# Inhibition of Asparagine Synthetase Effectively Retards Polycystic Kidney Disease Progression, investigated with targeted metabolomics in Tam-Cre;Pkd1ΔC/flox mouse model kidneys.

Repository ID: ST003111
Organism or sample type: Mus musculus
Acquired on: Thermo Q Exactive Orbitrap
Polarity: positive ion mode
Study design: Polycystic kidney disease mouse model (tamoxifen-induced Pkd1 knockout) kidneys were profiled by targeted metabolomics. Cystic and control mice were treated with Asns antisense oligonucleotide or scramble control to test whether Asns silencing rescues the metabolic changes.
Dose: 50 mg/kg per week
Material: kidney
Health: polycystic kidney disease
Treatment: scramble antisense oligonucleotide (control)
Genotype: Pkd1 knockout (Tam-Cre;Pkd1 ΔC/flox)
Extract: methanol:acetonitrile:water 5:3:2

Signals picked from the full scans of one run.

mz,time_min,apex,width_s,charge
564.621,2.34,1.6e5,2,2
479.241,2.34,1.6e5,2,-
549.713,2.34,1.5e5,2,3
611.319,2.34,1.5e5,1,-
761.492,2.34,1.4e5,2,3
553.615,2.34,1.4e5,2,-
442.316,2.34,1.3e5,1,-
290.610,2.34,1.2e5,3,-
178.109,2.34,1.0e5,2,-
223.064,2.34,8.7e4,4,-
801.497,2.34,1.2e6,1,1
267.172,2.34,4.7e5,2,-
672.411,2.34,4.4e5,1,1
567.293,2.34,1.4e5,1,-
677.366,2.34,1.3e5,1,-
299.219,2.34,1.1e5,2,-
83.613,2.35,4.5e5,1,-
773.445,2.35,3.8e5,1,1
235.169,2.35,3.3e5,1,-
732.141,2.35,2.1e5,2,3
445.120,2.35,2.0e5,5,-
533.365,2.35,1.6e5,3,-
728.229,2.35,1.3e5,2,-
361.222,2.35,8.2e4,3,-
528.411,2.35,6.2e5,2,1
716.149,2.35,3.9e5,2,-
628.385,2.35,3.2e5,1,-
701.139,2.35,3.0e5,2,3
730.824,2.35,2.6e5,2,-
716.483,2.35,2.4e5,2,-
717.466,2.35,1.7e5,2,3
527.403,2.35,1.5e5,4,-
552.626,2.35,1.5e5,3,-
154.097,2.35,1.3e5,8,-
669.174,2.35,1.2e5,3,-
722.981,2.35,1.1e5,1,-
431.756,2.35,9.6e4,2,-
68.049,2.35,9.0e4,7,-
744.493,2.35,8.1e4,1,-
78.722,2.36,1.1e6,1,-
